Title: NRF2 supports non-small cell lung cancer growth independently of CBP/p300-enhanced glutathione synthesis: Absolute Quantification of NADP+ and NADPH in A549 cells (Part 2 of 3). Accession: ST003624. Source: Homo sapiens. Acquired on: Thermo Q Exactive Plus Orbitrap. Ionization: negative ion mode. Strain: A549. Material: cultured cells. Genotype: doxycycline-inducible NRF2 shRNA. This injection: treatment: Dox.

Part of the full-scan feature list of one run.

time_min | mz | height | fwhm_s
3.10 | 351.518 | 1.7e5 | 3
3.10 | 173.046 | 1.4e5 | 6
3.10 | 189.077 | 9.1e4 | 6
3.11 | 89.025 | 5.8e5 | 4
3.11 | 175.061 | 3.2e5 | 12
3.11 | 187.061 | 1.1e5 | 8
3.11 | 199.062 | 8.2e4 | 3
3.11 | 61.021 | 7.9e4 | 6
3.11 | 710.060 | 7.6e4 | 2
3.11 | 204.051 | 6.8e4 | 2
3.11 | 160.025 | 6.0e4 | 3
3.11 | 147.030 | 1.9e6 | 2
3.11 | 131.035 | 8.1e5 | 2
3.11 | 96.960 | 6.9e5 | 1
3.11 | 162.049 | 1.9e5 | 3
3.11 | 177.040 | 1.5e5 | 10
3.12 | 156.057 | 9.5e5 | 16
3.12 | 185.046 | 6.8e4 | 11
3.12 | 85.030 | 6.2e5 | 4
3.12 | 159.067 | 2.1e5 | 6
3.12 | 247.040 | 6.4e4 | 5
3.13 | 89.025 | 1.3e6 | 1
3.13 | 173.082 | 1.1e5 | 9
3.13 | 163.025 | 8.8e4 | 5
3.14 | 73.030 | 1.6e6 | 3
3.14 | 94.981 | 1.0e6 | 1
3.14 | 99.009 | 1.8e5 | 3
3.14 | 384.957 | 1.7e5 | 4
3.14 | 236.999 | 8.4e4 | 3
3.14 | 306.980 | 8.0e4 | 3
3.14 | 154.997 | 6.8e4 | 3
3.14 | 587.031 | 6.7e5 | 3
3.14 | 112.041 | 3.5e5 | 2
3.14 | 230.982 | 2.1e5 | 2
3.14 | 236.988 | 1.5e5 | 3
3.14 | 663.017 | 1.3e5 | 2
3.14 | 241.012 | 1.2e5 | 3
3.14 | 62.786 | 1.2e5 | 2
3.14 | 312.986 | 9.2e4 | 2
3.14 | 669.034 | 7.8e4 | 3
3.15 | 89.025 | 1.7e6 | 2
3.15 | 85.030 | 8.5e5 | 1
3.15 | 72.993 | 7.5e5 | 3
3.15 | 215.018 | 1.8e5 | 3
3.15 | 175.036 | 1.1e5 | 3
3.16 | 135.019 | 1.3e6 | 4
3.16 | 333.092 | 9.4e4 | 3
3.17 | 101.025 | 6.5e5 | 1
3.17 | 78.959 | 2.4e5 | 2
3.17 | 187.098 | 2.3e5 | 6
3.17 | 289.102 | 1.0e5 | 3
3.17 | 155.035 | 7.3e4 | 6
3.17 | 338.067 | 6.7e4 | 3
3.17 | 169.051 | 6.6e4 | 9
3.18 | 190.018 | 5.6e5 | 3
3.18 | 87.045 | 4.3e5 | 2
3.18 | 341.026 | 7.7e4 | 3
3.18 | 273.038 | 7.3e4 | 3
3.18 | 171.030 | 6.6e4 | 9
3.18 | 112.041 | 1.5e6 | 2
3.18 | 155.947 | 1.4e6 | 2
3.18 | 82.954 | 1.2e6 | 6
3.18 | 259.023 | 9.3e5 | 3
3.18 | 76.970 | 3.3e5 | 3
3.18 | 78.959 | 3.2e5 | 4
3.18 | 171.007 | 2.9e5 | 2
3.18 | 68.051 | 2.7e5 | 2
3.18 | 143.035 | 1.8e5 | 11
3.18 | 201.114 | 7.4e4 | 6
3.19 | 99.046 | 2.5e5 | 3
3.19 | 87.045 | 6.9e5 | 2
3.19 | 103.004 | 1.2e5 | 4
3.20 | 101.025 | 1.5e6 | 2
3.20 | 307.113 | 1.2e6 | 3
3.20 | 351.102 | 1.7e5 | 3
3.20 | 85.030 | 1.0e6 | 5
3.20 | 229.135 | 3.8e5 | 3
3.20 | 274.130 | 8.5e4 | 2
3.20 | 373.084 | 6.8e4 | 3
3.21 | 172.026 | 7.7e4 | 3
3.21 | 138.020 | 6.3e4 | 12
3.22 | 157.051 | 1.4e5 | 12
3.22 | 309.171 | 9.5e4 | 8
3.22 | 102.028 | 7.6e4 | 5
3.22 | 157.014 | 6.6e4 | 8
3.22 | 175.043 | 1.4e6 | 4
3.22 | 172.950 | 8.1e4 | 5
3.22 | 526.166 | 8.0e4 | 3
3.23 | 197.007 | 6.0e4 | 3
3.23 | 118.942 | 1.0e5 | 2
3.24 | 82.954 | 1.2e6 | 3
3.24 | 98.956 | 2.4e5 | 3
3.24 | 194.928 | 1.7e5 | 3
3.24 | 79.958 | 1.3e5 | 3
3.24 | 152.918 | 1.2e5 | 2
3.24 | 256.119 | 8.0e4 | 3
3.24 | 234.929 | 7.6e4 | 11
3.24 | 155.947 | 1.9e6 | 4
3.24 | 276.931 | 2.1e5 | 5
3.24 | 254.950 | 1.5e5 | 3
3.24 | 178.963 | 1.5e5 | 4
3.24 | 200.946 | 1.1e5 | 4
3.24 | 176.047 | 9.5e4 | 15
3.24 | 95.953 | 7.0e4 | 2
3.24 | 282.948 | 6.2e4 | 4
3.25 | 336.899 | 1.2e5 | 9
3.25 | 258.922 | 1.0e5 | 10
3.25 | 253.021 | 7.1e4 | 12
3.25 | 172.952 | 8.5e4 | 9
3.26 | 129.020 | 1.8e6 | 3
3.26 | 172.951 | 8.8e4 | 10
3.26 | 324.042 | 6.7e4 | 2
3.27 | 611.146 | 5.5e5 | 3
3.27 | 305.069 | 5.2e5 | 3
3.27 | 633.128 | 1.1e5 | 3
3.27 | 272.090 | 1.0e5 | 4
3.27 | 175.043 | 1.3e6 | 2
3.27 | 94.981 | 1.1e6 | 9
3.27 | 156.991 | 6.1e5 | 9
3.27 | 76.970 | 3.8e5 | 2
3.28 | 310.902 | 3.0e5 | 13
3.28 | 96.970 | 1.5e5 | 8
3.28 | 172.966 | 8.1e4 | 14
3.28 | 171.067 | 1.5e5 | 11
3.28 | 370.869 | 1.1e5 | 12
3.29 | 132.982 | 4.0e5 | 5
3.29 | 165.020 | 1.1e6 | 3
3.29 | 323.029 | 6.0e4 | 3
3.30 | 175.043 | 1.2e6 | 4
3.31 | 157.944 | 7.2e4 | 13
3.32 | 78.959 | 1.9e6 | 1
3.32 | 156.991 | 6.0e5 | 53
3.32 | 218.963 | 3.6e5 | 13
3.32 | 65.015 | 1.7e5 | 1
3.32 | 294.888 | 7.9e4 | 13
3.33 | 155.947 | 1.9e6 | 7
3.33 | 142.021 | 1.8e6 | 3
3.33 | 173.958 | 1.2e6 | 13
3.33 | 94.981 | 1.1e6 | 4
3.33 | 233.924 | 6.0e5 | 13
3.33 | 292.892 | 5.4e5 | 13
3.33 | 292.946 | 3.7e5 | 13
3.33 | 234.922 | 3.7e5 | 13
3.33 | 141.012 | 3.2e5 | 9
3.33 | 233.978 | 2.6e5 | 13
3.33 | 293.891 | 1.2e5 | 13
3.33 | 310.957 | 1.1e5 | 13
3.33 | 214.915 | 9.7e4 | 13
3.33 | 234.976 | 2.0e5 | 13
3.34 | 60.017 | 1.9e6 | 1
3.35 | 94.981 | 1.0e6 | 5
3.35 | 440.948 | 9.0e4 | 4
3.36 | 142.021 | 1.6e6 | 2
3.36 | 116.929 | 2.2e5 | 11
3.36 | 282.958 | 1.5e5 | 6
3.36 | 154.943 | 1.1e5 | 9
3.36 | 240.871 | 8.8e4 | 4
3.36 | 99.926 | 8.2e4 | 10
3.36 | 238.871 | 7.8e4 | 3
3.36 | 61.021 | 7.5e4 | 4
3.37 | 141.013 | 3.1e5 | 6
3.37 | 76.970 | 2.9e5 | 10
3.37 | 364.961 | 6.8e4 | 4
3.37 | 208.935 | 5.2e5 | 13
3.37 | 210.932 | 1.9e5 | 13
3.37 | 260.893 | 9.1e4 | 4
3.37 | 313.931 | 6.9e4 | 2
3.37 | 418.882 | 6.2e4 | 4
3.38 | 194.906 | 9.6e5 | 3
3.38 | 133.015 | 9.1e5 | 3
3.38 | 112.938 | 7.3e5 | 1
3.38 | 121.030 | 6.5e5 | 6
3.38 | 179.035 | 4.6e5 | 5
3.38 | 195.051 | 2.6e5 | 2
3.38 | 272.883 | 2.4e5 | 3
3.38 | 207.030 | 1.9e5 | 13
3.38 | 195.906 | 1.4e5 | 3
3.38 | 135.046 | 1.1e5 | 12
3.38 | 193.014 | 1.1e5 | 14
3.38 | 176.895 | 1.0e5 | 3
3.38 | 193.050 | 9.5e4 | 3
3.38 | 221.046 | 8.7e4 | 4
3.38 | 209.046 | 8.0e4 | 2
3.38 | 163.025 | 7.5e4 | 3
3.38 | 350.861 | 6.0e4 | 2
3.38 | 82.954 | 1.3e6 | 5
3.38 | 156.057 | 6.7e5 | 27
3.38 | 84.951 | 4.7e5 | 12
3.38 | 270.935 | 3.7e5 | 1
3.38 | 346.056 | 2.6e5 | 3
3.38 | 378.098 | 2.5e5 | 2
3.38 | 88.988 | 1.6e5 | 2
3.38 | 195.030 | 1.2e5 | 5
3.38 | 167.002 | 1.1e5 | 11
3.38 | 144.046 | 6.8e4 | 3
3.38 | 223.025 | 6.5e4 | 7
3.39 | 353.049 | 1.9e6 | 2
3.39 | 312.891 | 1.8e6 | 1
3.39 | 294.881 | 1.8e6 | 1
3.39 | 200.987 | 1.6e6 | 6
3.39 | 330.902 | 1.4e6 | 1
3.39 | 390.869 | 6.4e5 | 1
3.39 | 235.913 | 6.2e5 | 2
3.39 | 348.912 | 5.8e5 | 1
3.39 | 372.858 | 4.9e5 | 1
3.39 | 408.879 | 4.2e5 | 1
3.39 | 253.924 | 3.4e5 | 1
3.39 | 426.890 | 2.7e5 | 1
3.39 | 313.891 | 2.7e5 | 1
3.39 | 254.921 | 2.7e5 | 1
3.39 | 295.880 | 2.4e5 | 1
3.39 | 486.857 | 1.7e5 | 1
3.39 | 296.877 | 1.4e5 | 1
3.39 | 468.846 | 1.3e5 | 1
3.39 | 236.024 | 1.1e5 | 3
3.39 | 168.991 | 8.1e4 | 2
3.39 | 412.872 | 7.2e4 | 3
3.39 | 404.054 | 6.1e4 | 2
3.39 | 315.880 | 2.3e5 | 9
3.39 | 284.948 | 1.7e5 | 1
3.39 | 266.968 | 8.4e4 | 3
3.39 | 261.008 | 8.1e4 | 2
3.39 | 291.084 | 7.4e4 | 2
3.39 | 242.991 | 6.9e4 | 2
3.40 | 80.964 | 6.2e5 | 1
3.40 | 297.869 | 1.7e5 | 8
3.40 | 451.027 | 1.4e5 | 3
3.40 | 256.918 | 1.1e5 | 6
3.40 | 136.992 | 9.9e4 | 82
3.40 | 393.857 | 7.2e4 | 6
3.40 | 228.921 | 6.6e4 | 2
3.40 | 394.846 | 8.2e5 | 8
3.40 | 352.891 | 6.2e5 | 8
3.40 | 96.966 | 5.9e5 | 3
3.40 | 260.976 | 5.8e5 | 12
3.40 | 474.813 | 2.1e5 | 7
3.40 | 454.813 | 1.6e5 | 8
3.40 | 376.835 | 7.6e4 | 3
3.40 | 532.792 | 6.4e4 | 4
3.40 | 396.843 | 6.1e4 | 7
3.41 | 237.902 | 3.3e5 | 8
3.41 | 218.892 | 1.1e5 | 3
3.41 | 256.950 | 6.5e4 | 10
3.41 | 180.977 | 1.1e5 | 9
3.42 | 80.963 | 9.2e5 | 2
3.42 | 374.918 | 2.3e5 | 10
3.42 | 114.933 | 2.0e5 | 4
3.42 | 298.964 | 1.2e5 | 5
3.42 | 436.802 | 1.1e5 | 8
3.42 | 200.955 | 6.2e4 | 10
3.42 | 432.857 | 2.6e5 | 6
3.42 | 604.071 | 7.5e4 | 3
3.42 | 61.020 | 7.0e4 | 2
3.43 | 312.860 | 7.1e5 | 7
3.43 | 318.877 | 3.3e5 | 7
3.43 | 194.954 | 3.0e5 | 6
3.43 | 434.866 | 2.8e5 | 6
3.43 | 532.842 | 2.8e5 | 6
3.43 | 630.819 | 1.9e5 | 6
3.43 | 456.848 | 1.5e5 | 8
3.43 | 624.802 | 1.4e5 | 6
3.43 | 195.951 | 1.3e5 | 6
3.43 | 316.869 | 1.1e5 | 7
3.43 | 194.959 | 1.0e5 | 7
3.43 | 254.921 | 8.9e4 | 2
3.43 | 292.940 | 8.5e4 | 3
3.43 | 218.933 | 8.3e4 | 7
3.43 | 488.878 | 8.1e4 | 4
3.43 | 638.802 | 6.6e4 | 4
3.43 | 196.951 | 7.4e5 | 6
3.43 | 198.918 | 6.1e5 | 7
3.43 | 296.886 | 4.9e5 | 10
3.43 | 526.825 | 2.6e5 | 5
3.43 | 510.860 | 2.3e5 | 5
3.43 | 98.956 | 2.2e5 | 6
3.43 | 238.900 | 1.8e5 | 8
3.43 | 79.958 | 1.5e5 | 4
3.43 | 278.899 | 1.3e5 | 7
3.43 | 472.810 | 1.1e5 | 10
3.43 | 294.849 | 1.0e5 | 6
3.43 | 293.928 | 7.9e4 | 4
3.43 | 316.910 | 7.3e4 | 4
3.43 | 356.862 | 7.1e4 | 6
3.44 | 255.962 | 1.7e5 | 10
3.44 | 232.903 | 1.5e5 | 6
3.44 | 744.761 | 8.8e4 | 5
3.44 | 652.801 | 7.3e4 | 7
3.44 | 156.997 | 7.2e4 | 5
3.44 | 412.884 | 8.4e5 | 5
3.44 | 646.785 | 1.5e5 | 5
3.44 | 554.824 | 1.3e5 | 8
3.44 | 300.866 | 6.4e4 | 7
3.44 | 316.831 | 6.2e4 | 6
3.45 | 294.928 | 2.9e5 | 6
3.45 | 572.791 | 7.6e4 | 2
3.46 | 390.901 | 8.8e5 | 5
3.46 | 94.981 | 6.6e5 | 3
3.46 | 414.846 | 4.2e5 | 6
3.46 | 240.943 | 3.6e5 | 10
3.46 | 238.982 | 1.3e5 | 10
3.46 | 258.952 | 9.9e4 | 9
3.46 | 270.065 | 8.2e4 | 6
3.46 | 608.837 | 7.6e4 | 4
3.46 | 728.796 | 7.5e4 | 4
3.46 | 492.823 | 6.4e4 | 5
3.46 | 150.948 | 6.3e4 | 6
3.46 | 136.933 | 6.1e4 | 10
3.46 | 274.904 | 1.7e6 | 8
3.46 | 292.915 | 1.6e6 | 7
3.46 | 80.964 | 1.1e6 | 4
3.46 | 330.871 | 8.2e5 | 7
3.46 | 164.957 | 7.5e5 | 10
3.46 | 158.926 | 7.4e5 | 7
3.46 | 336.888 | 6.7e5 | 7
3.46 | 175.947 | 5.4e5 | 10
3.46 | 298.932 | 4.9e5 | 9
3.46 | 428.848 | 4.7e5 | 6
3.46 | 512.824 | 2.5e5 | 5
3.46 | 548.807 | 2.0e5 | 7
3.46 | 179.885 | 1.7e5 | 6
3.46 | 336.878 | 1.5e5 | 12
3.46 | 334.842 | 1.4e5 | 9
3.46 | 452.824 | 1.1e5 | 7
3.46 | 294.906 | 1.0e5 | 4
3.46 | 176.928 | 1.0e5 | 3
3.46 | 256.963 | 8.2e4 | 7
3.46 | 176.890 | 8.1e4 | 4
3.46 | 174.940 | 7.3e4 | 5
3.46 | 260.888 | 6.8e4 | 4
3.47 | 178.885 | 1.4e6 | 6
3.47 | 426.013 | 5.8e5 | 3
3.47 | 450.830 | 3.6e5 | 7
3.47 | 256.894 | 2.0e5 | 8
3.47 | 276.895 | 1.6e5 | 6
3.47 | 214.883 | 1.2e5 | 6
3.47 | 140.977 | 1.0e5 | 7
3.47 | 340.859 | 6.5e4 | 7
3.47 | 197.895 | 3.9e5 | 5
3.47 | 198.894 | 1.2e5 | 4
3.47 | 570.789 | 1.1e5 | 8
3.48 | 98.974 | 9.3e5 | 1
3.48 | 236.948 | 6.7e5 | 10
3.48 | 179.976 | 1.8e5 | 10
3.48 | 354.839 | 1.3e5 | 5
3.48 | 668.767 | 7.4e4 | 5
3.48 | 154.948 | 1.5e6 | 2
3.48 | 94.981 | 7.1e5 | 2
3.48 | 73.030 | 4.0e5 | 3
3.48 | 61.989 | 3.3e5 | 2
3.48 | 412.857 | 8.3e4 | 4
3.49 | 272.915 | 9.0e4 | 10
3.50 | 255.913 | 2.4e5 | 9
3.50 | 298.866 | 1.3e5 | 8
3.50 | 395.846 | 8.7e4 | 8
3.50 | 514.781 | 8.5e4 | 8
3.50 | 472.825 | 8.2e4 | 8
3.51 | 296.870 | 1.8e6 | 9
3.51 | 332.891 | 3.4e5 | 2
3.51 | 272.924 | 3.4e5 | 2
3.51 | 336.962 | 3.1e5 | 14
3.51 | 141.012 | 2.2e5 | 4
3.51 | 191.020 | 1.7e5 | 5
3.51 | 256.910 | 1.7e5 | 8
3.51 | 512.791 | 7.9e4 | 2
3.51 | 374.847 | 8.8e5 | 9
3.51 | 156.937 | 4.9e5 | 10
3.51 | 392.857 | 4.3e5 | 6
3.51 | 434.814 | 2.3e5 | 9
3.51 | 410.868 | 2.0e5 | 2
3.51 | 316.877 | 1.6e5 | 2
3.51 | 470.835 | 1.3e5 | 4
3.51 | 256.862 | 1.1e5 | 3
3.51 | 228.921 | 9.5e4 | 2
3.51 | 291.084 | 8.5e4 | 2
3.51 | 246.960 | 8.2e4 | 12
3.52 | 276.941 | 1.0e6 | 14
3.52 | 274.873 | 6.2e5 | 3
3.52 | 350.901 | 3.2e5 | 2
3.52 | 352.851 | 2.7e5 | 3
3.52 | 275.872 | 1.1e5 | 2
3.52 | 412.873 | 1.1e5 | 4
3.52 | 284.948 | 7.6e4 | 2
3.52 | 329.031 | 6.7e4 | 6
3.52 | 419.089 | 6.1e4 | 3
3.52 | 82.954 | 1.1e6 | 3
3.52 | 348.912 | 9.6e5 | 2
3.52 | 390.869 | 9.3e5 | 2
3.52 | 235.913 | 9.0e5 | 2
3.52 | 372.858 | 7.9e5 | 2
3.52 | 408.879 | 6.9e5 | 2
3.52 | 236.911 | 5.5e5 | 2
3.52 | 253.924 | 5.3e5 | 2
3.52 | 270.935 | 4.5e5 | 2
3.52 | 426.890 | 4.5e5 | 2
3.52 | 313.891 | 3.7e5 | 2
3.52 | 295.880 | 3.6e5 | 2
3.52 | 486.857 | 3.0e5 | 1
3.52 | 352.927 | 2.2e5 | 9
3.52 | 468.846 | 2.0e5 | 1
3.52 | 504.868 | 1.6e5 | 2
